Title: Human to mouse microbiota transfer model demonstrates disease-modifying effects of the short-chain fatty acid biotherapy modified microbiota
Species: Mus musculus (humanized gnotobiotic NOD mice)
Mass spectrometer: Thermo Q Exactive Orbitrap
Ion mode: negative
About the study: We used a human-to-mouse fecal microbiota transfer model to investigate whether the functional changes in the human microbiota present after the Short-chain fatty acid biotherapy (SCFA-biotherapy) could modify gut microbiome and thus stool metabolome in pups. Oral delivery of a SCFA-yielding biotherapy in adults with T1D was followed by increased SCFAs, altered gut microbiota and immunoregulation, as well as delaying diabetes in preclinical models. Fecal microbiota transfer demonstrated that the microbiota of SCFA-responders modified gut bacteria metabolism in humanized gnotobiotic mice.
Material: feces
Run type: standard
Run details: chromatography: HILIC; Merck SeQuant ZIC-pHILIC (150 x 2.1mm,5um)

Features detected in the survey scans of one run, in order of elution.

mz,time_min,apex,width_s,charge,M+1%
104.0353,15.94,6.1e4,20,-,-
461.8191,15.98,4.1e4,5,-,-
622.7528,15.99,1.1e5,160,-,-
631.7578,15.99,3.2e4,39,-,-
363.0907,16.01,6.2e4,17,-,-
616.7371,16.04,5.4e4,31,-,-
162.9478,16.07,4.1e4,126,-,-
330.8724,16.07,4.0e4,41,-,-
486.8149,16.07,3.4e4,61,-,-
188.9657,16.07,3.2e4,64,-,-
182.9313,16.09,1.2e5,219,-,-
614.7642,16.10,3.8e4,31,-,-
362.3672,16.10,3.7e4,26,-,-
349.8557,16.12,1.5e5,176,-,-
461.8143,16.12,4.3e4,8,-,-
538.7801,16.14,3.5e4,98,-,-
533.7768,16.14,3.4e4,19,-,-
402.8378,16.15,1.5e5,74,-,-
380.8472,16.15,6.5e4,29,-,-
444.8267,16.15,4.9e4,32,-,-
483.8032,16.17,5.3e4,29,-,-
247.9125,16.17,4.4e4,39,-,-
684.7393,16.17,4.1e4,45,-,-
566.7590,16.17,3.9e4,36,-,-
502.7855,16.17,3.6e4,38,-,-
392.0425,16.17,3.5e4,77,-,-
556.7818,16.18,5.0e4,143,-,-
370.8489,16.18,3.5e4,12,-,-
558.7759,16.20,6.2e4,40,-,-
532.7634,16.20,4.5e4,136,-,-
474.8026,16.20,3.3e4,47,-,-
324.8566,16.20,3.1e4,17,-,-
413.8331,16.21,7.2e4,64,-,-
706.7284,16.21,4.3e4,90,-,-
634.7629,16.21,4.3e4,31,-,-
569.7721,16.21,4.1e4,15,-,-
468.8253,16.21,3.4e4,17,-,-
316.8697,16.23,1.2e5,173,-,-
118.9576,16.23,5.5e4,130,-,-
426.7982,16.23,4.9e4,94,-,-
642.7525,16.23,3.4e4,65,-,-
484.8000,16.23,3.2e4,38,-,-
700.7146,16.23,3.2e4,7,-,-
299.8822,16.25,1.3e5,175,-,-
444.8280,16.25,5.0e4,9,-,-
423.8322,16.25,3.7e4,26,-,-
100.9926,16.25,3.7e4,19,-,-
94.9866,16.25,3.4e4,23,-,-
472.8066,16.26,8.0e4,136,1,39
656.7481,16.26,4.6e4,50,-,-
373.8591,16.26,3.7e4,23,-,-
728.7149,16.28,3.4e4,12,-,-
555.7677,16.29,4.1e4,39,-,-
589.7688,16.29,3.9e4,51,-,-
672.7216,16.29,3.5e4,61,-,-
100.9738,16.29,3.2e4,17,-,-
547.7816,16.31,5.4e4,26,-,-
572.7632,16.31,3.2e4,7,-,-
408.8305,16.33,3.8e4,21,-,-
514.7952,16.33,3.2e4,13,-,-
326.8512,16.34,6.9e4,107,-,-
161.0456,16.34,6.7e4,42,-,-
178.8152,16.34,3.7e4,146,-,-
178.9341,16.36,4.6e4,154,-,-
436.8384,16.37,4.3e4,10,-,-
103.0036,16.41,1.4e5,29,-,-
469.8002,16.44,3.4e4,11,-,-
459.9982,16.45,4.7e4,11,-,-
478.9740,16.45,4.6e4,14,-,-
470.9887,16.47,4.4e4,19,-,-
713.4737,16.49,1.5e5,53,-,-
516.3300,16.49,8.1e4,19,-,-
535.2898,16.49,7.4e4,29,-,-
715.4714,16.49,5.9e4,31,-,-
569.1070,16.49,5.6e4,16,-,-
541.1103,16.49,5.4e4,14,-,-
669.0587,16.49,4.4e4,14,-,-
428.9981,16.49,4.2e4,15,-,-
537.2875,16.49,4.2e4,32,-,-
139.9755,16.50,1.5e5,190,-,-
418.0065,16.50,3.2e4,16,-,-
547.1254,16.52,9.1e4,18,1,24
741.4981,16.52,7.8e4,68,-,-
387.0072,16.52,3.3e4,19,-,-
197.0655,16.53,6.2e4,17,-,-
714.4755,16.53,5.5e4,75,-,-
563.0931,16.53,4.1e4,16,-,-
520.9630,16.53,3.2e4,16,-,-
653.0889,16.55,5.5e4,12,-,-
425.9909,16.55,3.9e4,13,-,-
370.8485,16.58,3.5e4,22,-,-
296.8849,16.58,3.4e4,10,-,-
118.0510,16.60,4.7e4,21,-,-
486.8147,16.61,3.4e4,33,-,-
533.7779,16.63,3.2e4,38,-,-
550.7779,16.64,4.3e4,5,-,-
206.9114,16.64,3.5e4,181,-,-
679.5019,16.64,3.3e4,53,-,-
133.0142,16.68,1.5e5,27,-,-
302.8655,16.68,3.4e4,50,-,-
